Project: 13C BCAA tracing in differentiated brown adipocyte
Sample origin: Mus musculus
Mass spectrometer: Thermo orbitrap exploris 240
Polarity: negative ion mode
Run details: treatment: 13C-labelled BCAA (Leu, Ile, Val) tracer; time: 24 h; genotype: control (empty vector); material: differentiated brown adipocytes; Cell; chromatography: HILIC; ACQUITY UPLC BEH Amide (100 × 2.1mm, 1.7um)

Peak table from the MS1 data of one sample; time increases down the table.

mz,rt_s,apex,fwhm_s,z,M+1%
196.062,349,1.5e5,5,-,-
190.037,349,9.7e4,17,-,-
146.966,349,1.0e6,15,-,-
342.083,349,7.4e5,4,1,14
115.059,349,4.4e5,5,-,-
333.092,349,3.8e5,4,1,17
72.993,349,3.6e5,18,-,-
196.059,349,1.6e5,5,-,-
256.068,349,1.3e5,5,-,-
272.045,349,1.2e5,4,-,-
99.006,349,1.1e5,14,-,-
354.048,349,1.1e5,5,1,16
235.063,349,8.8e4,4,-,-
334.992,349,7.9e4,4,-,-
338.071,349,7.6e4,5,-,-
219.978,349,7.6e4,13,-,-
220.007,350,3.0e5,5,-,-
375.114,350,9.8e4,6,-,-
112.015,350,7.8e4,17,-,-
116.035,351,7.3e5,4,1,10
213.017,351,1.6e5,6,-,-
174.992,351,1.5e5,16,-,-
240.036,351,1.4e5,6,-,-
203.067,351,1.1e5,5,-,-
278.001,351,7.9e4,14,-,-
299.006,352,1.9e5,13,-,-
223.020,352,1.5e5,12,-,-
143.991,352,1.2e5,12,-,-
187.072,352,1.1e5,4,-,-
177.040,353,1.0e5,14,-,-
172.958,354,1.7e5,17,-,-
162.940,354,1.5e5,3,-,-
252.893,354,2.9e5,3,-,-
94.981,354,1.1e5,4,-,-
158.995,355,3.5e5,3,-,-
159.030,355,1.4e5,29,-,-
155.046,355,1.3e5,5,-,-
126.905,355,8.7e4,18,-,-
112.052,355,7.9e4,112,-,-
179.038,356,1.1e6,3,-,-
156.985,356,7.2e5,6,-,-
239.077,356,6.0e5,6,-,-
119.017,356,5.0e5,3,-,-
150.042,356,3.0e5,4,-,-
149.046,356,1.6e5,7,-,-
235.974,356,1.5e5,7,-,-
267.091,356,1.4e5,6,-,-
156.980,356,1.4e5,7,-,-
236.166,356,1.2e5,8,-,-
221.067,356,1.2e5,7,-,-
129.019,356,1.1e5,8,-,-
147.030,356,8.9e4,7,-,-
172.073,356,8.0e4,3,-,-
299.003,356,7.8e4,9,-,-
187.001,357,6.7e5,6,1,8
219.066,357,5.9e5,5,-,-
156.984,357,3.3e5,6,-,-
212.033,357,2.7e5,3,-,-
394.878,357,2.4e5,9,-,-
114.980,357,1.8e5,10,-,-
159.965,357,1.7e5,14,-,-
210.963,357,1.7e5,6,-,-
132.067,357,1.3e5,5,-,-
233.078,357,1.2e5,6,-,-
170.970,357,9.3e4,5,-,-
216.028,357,7.8e4,5,-,-
744.853,358,1.1e6,4,-,-
436.906,358,5.6e5,4,-,-
588.834,358,5.5e5,6,1,18
356.941,358,5.4e5,4,-,-
882.765,358,4.1e5,3,-,-
842.830,358,3.8e5,3,-,-
552.894,358,3.4e5,3,-,-
884.767,358,2.9e5,4,-,-
230.044,358,2.9e5,4,-,-
240.952,358,2.5e5,5,-,-
203.074,358,2.4e5,4,-,-
238.994,358,2.3e5,6,-,-
340.927,358,2.2e5,4,-,-
735.801,358,1.8e5,3,-,-
139.976,358,1.7e5,6,-,-
438.904,358,1.7e5,3,-,-
132.946,358,1.5e5,5,-,-
787.771,358,1.3e5,4,1,62
510.884,358,1.2e5,4,-,-
632.861,358,1.1e5,3,-,-
314.980,358,1.1e5,10,-,-
143.970,358,9.8e4,5,-,-
854.745,358,9.5e4,4,-,-
412.907,358,9.3e4,4,-,-
436.946,358,9.3e4,3,-,-
630.902,358,9.0e4,3,-,-
382.955,358,8.1e4,4,-,-
648.855,359,1.0e6,4,1,18
452.902,359,1.0e6,4,-,-
338.929,359,9.9e5,4,-,-
784.788,359,7.7e5,4,1,43
454.917,359,6.6e5,4,-,-
490.857,359,6.3e5,8,1,9
746.852,359,5.5e5,3,-,-
336.971,359,5.0e5,6,1,12
434.948,359,4.4e5,5,-,-
158.970,359,3.1e5,9,-,-
454.899,359,2.9e5,4,-,-
534.883,359,2.8e5,3,-,-
604.866,359,2.8e5,4,-,-
354.924,359,2.7e5,4,-,-
144.973,359,2.4e5,5,-,-
532.925,359,1.6e5,4,-,-
834.775,359,1.5e5,3,-,-
606.864,359,1.4e5,4,-,-
97.977,359,1.2e5,4,-,-
746.832,359,1.2e5,4,-,-
212.957,359,1.2e5,6,-,-
641.090,359,1.1e5,6,-,-
171.007,359,1.0e5,5,-,-
412.957,359,9.7e4,9,-,-
394.895,359,9.5e4,5,-,-
690.808,359,9.2e4,4,-,-
690.789,359,8.3e4,8,-,-
392.880,359,7.7e5,8,1,10
137.996,359,1.7e5,9,-,-
786.767,359,1.2e5,7,-,-
884.744,359,1.1e5,5,-,-
182.057,359,8.3e4,6,-,-
227.033,359,8.2e4,7,-,-
294.903,360,8.7e5,9,1,5
150.042,360,5.5e5,3,-,-
235.182,360,4.4e5,3,-,-
119.017,360,3.7e5,3,-,-
688.791,360,1.6e5,8,-,-
155.002,361,4.7e5,5,-,-
590.813,361,1.3e5,4,-,-
492.837,361,1.3e5,6,-,-
135.030,362,3.9e5,10,-,-
350.869,362,2.5e5,6,-,-
394.859,362,1.7e5,6,-,-
432.815,362,1.4e5,5,-,-
448.846,362,1.4e5,5,-,-
160.949,362,1.1e5,6,-,-
530.792,362,9.5e4,4,-,-
112.986,363,1.2e6,4,-,-
252.893,363,3.6e5,6,-,-
292.061,363,3.6e5,8,1,17
236.861,363,2.3e5,7,-,-
334.838,363,2.2e5,5,-,-
171.066,363,1.1e5,5,-,-
296.882,363,9.8e4,6,-,-
227.067,365,3.6e5,7,1,19
474.883,365,8.1e4,8,-,-
72.993,365,2.0e5,25,-,-
193.072,365,1.8e5,3,-,-
334.896,365,1.5e5,8,-,-
376.906,365,1.4e5,8,-,-
416.841,365,7.5e4,7,-,-
278.929,366,2.6e5,9,1,6
162.940,366,1.5e5,12,-,-
318.864,366,1.3e5,8,-,-
236.919,367,2.4e5,9,-,-
182.032,367,2.2e5,4,-,-
220.887,367,1.1e5,9,-,-
515.103,368,1.6e5,3,1,34
155.002,370,5.6e5,9,-,-
360.932,370,1.4e5,11,-,-
318.922,370,1.4e5,11,-,-
165.040,370,9.3e5,3,-,-
172.958,370,2.6e5,18,-,-
302.890,370,8.2e4,10,-,-
120.029,371,5.1e5,22,1,8
262.955,371,2.9e5,12,1,6
76.040,371,9.8e4,22,-,-
278.987,371,9.5e4,12,-,-
112.986,372,8.7e5,4,-,-
149.046,372,1.2e5,3,-,-
442.935,372,9.2e4,9,-,-
400.924,372,8.3e4,10,-,-
103.004,373,3.3e5,7,1,9
220.945,373,2.0e5,11,-,-
500.657,373,9.8e4,3,2,45
344.958,374,2.2e5,9,1,8
172.025,374,1.9e5,4,-,-
360.989,374,1.2e5,8,-,-
251.077,374,1.1e5,6,-,-
143.991,375,2.2e5,10,-,-
302.948,375,1.6e5,9,-,-
204.971,375,1.2e5,7,-,-
384.950,375,1.2e5,8,-,-
246.981,375,2.8e5,8,1,5
328.984,375,2.0e5,6,1,9
263.013,375,2.0e5,8,-,-
345.015,375,1.8e5,7,1,8
181.009,375,1.4e5,8,-,-
387.026,375,1.3e5,7,1,12
426.961,375,1.3e5,8,1,10
410.987,375,1.1e5,5,1,16
286.974,375,1.1e5,6,-,-
368.976,375,9.7e4,6,-,-
466.954,375,8.9e4,6,-,-
101.981,375,8.6e4,10,-,-
368.919,375,7.6e4,7,-,-
